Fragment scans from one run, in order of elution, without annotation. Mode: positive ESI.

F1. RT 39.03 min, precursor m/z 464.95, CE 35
|m/z|Rel. Int.|
|---|---|
|303.13|6|
|333.08|100|
|334.19|3|

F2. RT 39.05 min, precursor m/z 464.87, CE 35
|m/z|Rel. Int.|
|---|---|
|303.11|4|
|333.11|100|

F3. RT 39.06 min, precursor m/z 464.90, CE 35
|m/z|Rel. Int.|
|---|---|
|303.10|3|
|333.08|100|
|334.14|3|

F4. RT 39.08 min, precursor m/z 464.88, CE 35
|m/z|Rel. Int.|
|---|---|
|303.07|2|
|333.09|100|
|334.10|3|

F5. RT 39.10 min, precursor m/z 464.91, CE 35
|m/z|Rel. Int.|
|---|---|
|303.16|2|
|333.10|100|
|334.02|3|

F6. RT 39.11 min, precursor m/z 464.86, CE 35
|m/z|Rel. Int.|
|---|---|
|333.10|100|
|334.19|3|

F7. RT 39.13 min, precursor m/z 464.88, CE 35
|m/z|Rel. Int.|
|---|---|
|333.13|100|

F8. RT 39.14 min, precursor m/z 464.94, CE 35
|m/z|Rel. Int.|
|---|---|
|303.14|2|
|333.12|100|
|334.14|3|

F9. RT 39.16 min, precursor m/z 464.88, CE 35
|m/z|Rel. Int.|
|---|---|
|303.24|2|
|333.09|100|
|334.03|3|

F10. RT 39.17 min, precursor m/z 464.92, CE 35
|m/z|Rel. Int.|
|---|---|
|303.23|3|
|333.14|100|
|334.14|2|

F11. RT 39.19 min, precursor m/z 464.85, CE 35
|m/z|Rel. Int.|
|---|---|
|303.06|3|
|333.09|100|

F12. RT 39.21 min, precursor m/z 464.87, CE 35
|m/z|Rel. Int.|
|---|---|
|303.12|3|
|333.15|100|
|334.13|2|

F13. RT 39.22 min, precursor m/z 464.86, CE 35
|m/z|Rel. Int.|
|---|---|
|303.14|4|
|333.11|100|

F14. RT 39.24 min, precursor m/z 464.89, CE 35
|m/z|Rel. Int.|
|---|---|
|303.12|4|
|333.10|100|
|334.04|3|

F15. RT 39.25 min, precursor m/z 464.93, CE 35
|m/z|Rel. Int.|
|---|---|
|303.13|6|
|333.14|100|
|334.13|2|

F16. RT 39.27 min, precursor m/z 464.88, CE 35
|m/z|Rel. Int.|
|---|---|
|303.13|8|
|333.10|100|

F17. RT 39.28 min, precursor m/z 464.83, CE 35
|m/z|Rel. Int.|
|---|---|
|303.08|10|
|333.09|100|

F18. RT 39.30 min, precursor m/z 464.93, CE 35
|m/z|Rel. Int.|
|---|---|
|303.11|11|
|333.07|100|
|334.13|4|

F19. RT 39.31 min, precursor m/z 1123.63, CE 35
|m/z|Rel. Int.|
|---|---|
|863.32|2|
|994.62|9|
|995.63|4|
|1037.58|3|
|1038.75|2|
|1061.64|2|
|1065.65|100|
|1066.65|64|
|1067.70|20|
|1095.69|3|
|1096.69|4|
|1105.65|26|
|1106.67|16|
|1107.65|6|

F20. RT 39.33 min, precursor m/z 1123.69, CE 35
|m/z|Rel. Int.|
|---|---|
|863.57|2|
|864.53|2|
|898.41|2|
|994.60|10|
|995.59|5|
|1037.66|3|
|1038.77|3|
|1065.63|100|
|1066.66|62|
|1067.65|20|
|1095.67|3|
|1105.68|24|
|1106.68|18|
|1107.77|5|

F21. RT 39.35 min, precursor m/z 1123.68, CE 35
|m/z|Rel. Int.|
|---|---|
|994.62|9|
|995.57|5|
|1037.64|4|
|1038.57|3|
|1065.59|100|
|1066.63|75|
|1067.58|22|
|1095.63|4|
|1096.62|3|
|1105.63|25|
|1106.65|16|
|1107.65|7|

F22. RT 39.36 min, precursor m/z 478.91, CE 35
|m/z|Rel. Int.|
|---|---|
|317.10|100|

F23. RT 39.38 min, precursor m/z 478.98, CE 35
|m/z|Rel. Int.|
|---|---|
|317.05|100|

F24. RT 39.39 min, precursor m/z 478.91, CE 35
|m/z|Rel. Int.|
|---|---|
|317.10|100|

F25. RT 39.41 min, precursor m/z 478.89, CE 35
|m/z|Rel. Int.|
|---|---|
|317.11|100|

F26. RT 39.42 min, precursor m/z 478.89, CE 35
|m/z|Rel. Int.|
|---|---|
|317.12|100|

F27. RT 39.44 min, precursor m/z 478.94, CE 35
|m/z|Rel. Int.|
|---|---|
|317.08|100|

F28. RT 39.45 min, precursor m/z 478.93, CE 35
|m/z|Rel. Int.|
|---|---|
|317.10|100|

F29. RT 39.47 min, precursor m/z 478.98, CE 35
|m/z|Rel. Int.|
|---|---|
|317.09|100|

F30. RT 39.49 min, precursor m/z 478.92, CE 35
|m/z|Rel. Int.|
|---|---|
|317.09|100|

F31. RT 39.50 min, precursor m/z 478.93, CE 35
|m/z|Rel. Int.|
|---|---|
|317.07|100|

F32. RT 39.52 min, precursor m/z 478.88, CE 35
|m/z|Rel. Int.|
|---|---|
|317.05|100|

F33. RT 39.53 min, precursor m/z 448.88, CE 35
|m/z|Rel. Int.|
|---|---|
|287.10|100|

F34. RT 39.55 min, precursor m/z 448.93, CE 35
|m/z|Rel. Int.|
|---|---|
|287.15|100|

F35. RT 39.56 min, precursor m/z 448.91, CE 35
|m/z|Rel. Int.|
|---|---|
|287.14|100|

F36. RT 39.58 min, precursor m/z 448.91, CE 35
|m/z|Rel. Int.|
|---|---|
|287.13|100|

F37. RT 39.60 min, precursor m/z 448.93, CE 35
|m/z|Rel. Int.|
|---|---|
|287.09|100|

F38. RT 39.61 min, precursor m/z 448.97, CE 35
|m/z|Rel. Int.|
|---|---|
|287.07|100|

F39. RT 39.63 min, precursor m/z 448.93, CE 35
|m/z|Rel. Int.|
|---|---|
|287.11|100|

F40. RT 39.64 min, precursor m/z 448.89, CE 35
|m/z|Rel. Int.|
|---|---|
|287.13|100|

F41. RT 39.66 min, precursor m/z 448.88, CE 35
|m/z|Rel. Int.|
|---|---|
|287.12|100|

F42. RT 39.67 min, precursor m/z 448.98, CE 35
|m/z|Rel. Int.|
|---|---|
|287.10|100|
|288.12|2|

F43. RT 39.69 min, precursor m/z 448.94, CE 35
|m/z|Rel. Int.|
|---|---|
|287.14|100|

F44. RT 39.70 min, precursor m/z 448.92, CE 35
|m/z|Rel. Int.|
|---|---|
|287.12|100|

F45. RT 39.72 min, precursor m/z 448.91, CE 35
|m/z|Rel. Int.|
|---|---|
|287.11|100|

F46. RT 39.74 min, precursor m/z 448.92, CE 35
|m/z|Rel. Int.|
|---|---|
|287.04|100|

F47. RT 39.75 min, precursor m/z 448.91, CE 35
|m/z|Rel. Int.|
|---|---|
|287.08|100|

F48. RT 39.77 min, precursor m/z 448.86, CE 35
|m/z|Rel. Int.|
|---|---|
|287.11|100|

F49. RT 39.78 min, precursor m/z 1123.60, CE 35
|m/z|Rel. Int.|
|---|---|
|863.46|2|
|994.55|7|
|995.60|4|
|1037.57|2|
|1065.68|100|
|1066.63|56|
|1067.65|19|
|1095.61|4|
|1096.64|2|
|1105.68|22|
|1106.70|15|
|1107.63|5|

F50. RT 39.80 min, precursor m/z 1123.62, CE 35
|m/z|Rel. Int.|
|---|---|
|994.62|6|
|995.53|3|
|1037.63|3|
|1065.61|100|
|1066.62|58|
|1067.62|18|
|1095.65|3|
|1105.69|24|
|1106.67|15|
|1107.74|5|

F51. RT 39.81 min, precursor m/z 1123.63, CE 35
|m/z|Rel. Int.|
|---|---|
|863.42|2|
|994.57|8|
|995.67|5|
|1037.63|4|
|1065.62|100|
|1066.65|60|
|1067.74|17|
|1095.68|3|
|1096.64|3|
|1105.67|22|
|1106.67|16|
|1107.66|5|

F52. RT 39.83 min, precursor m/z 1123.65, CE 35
|m/z|Rel. Int.|
|---|---|
|864.43|2|
|898.44|2|
|994.59|7|
|995.66|4|
|1037.59|3|
|1038.60|3|
|1065.62|100|
|1066.63|65|
|1067.60|21|
|1095.73|3|
|1096.65|3|
|1105.62|26|
|1106.64|14|
|1107.78|6|

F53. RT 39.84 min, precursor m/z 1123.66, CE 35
|m/z|Rel. Int.|
|---|---|
|863.52|4|
|994.67|8|
|995.67|3|
|1037.64|3|
|1038.67|3|
|1061.77|2|
|1065.60|100|
|1066.61|68|
|1067.70|19|
|1095.59|2|
|1096.66|3|
|1105.64|26|
|1106.67|14|
|1107.74|6|

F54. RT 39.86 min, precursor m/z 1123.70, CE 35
|m/z|Rel. Int.|
|---|---|
|863.49|2|
|994.65|8|
|995.62|5|
|1037.58|3|
|1038.70|2|
|1065.63|100|
|1066.64|60|
|1067.63|17|
|1095.71|3|
|1096.66|3|
|1105.65|22|
|1106.71|16|
|1107.72|4|

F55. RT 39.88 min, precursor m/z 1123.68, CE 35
|m/z|Rel. Int.|
|---|---|
|994.57|8|
|995.56|5|
|1037.52|3|
|1038.59|3|
|1065.56|100|
|1066.64|63|
|1067.71|19|
|1095.62|4|
|1096.61|2|
|1105.64|23|
|1106.64|15|
|1107.74|5|

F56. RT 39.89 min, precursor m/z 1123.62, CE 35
|m/z|Rel. Int.|
|---|---|
|863.42|2|
|994.61|7|
|995.59|4|
|1037.72|4|
|1065.62|100|
|1066.65|59|
|1067.63|18|
|1095.62|3|
|1096.67|2|
|1105.67|26|
|1106.70|18|
|1107.79|4|

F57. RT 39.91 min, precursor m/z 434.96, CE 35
|m/z|Rel. Int.|
|---|---|
|303.07|100|
|304.11|4|

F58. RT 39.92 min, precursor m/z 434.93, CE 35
|m/z|Rel. Int.|
|---|---|
|303.06|100|
|304.18|5|

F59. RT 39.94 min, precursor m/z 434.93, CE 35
|m/z|Rel. Int.|
|---|---|
|303.09|100|
|304.10|3|

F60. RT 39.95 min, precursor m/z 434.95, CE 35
|m/z|Rel. Int.|
|---|---|
|303.14|100|
|304.13|4|

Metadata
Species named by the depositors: Lotus japonicus
Acquired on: LTQ-FT (Thermo Fisher Scientific)
Sample: organism: Lotus japonicus; ecotype: MG-20; tissue: flower
Dataset: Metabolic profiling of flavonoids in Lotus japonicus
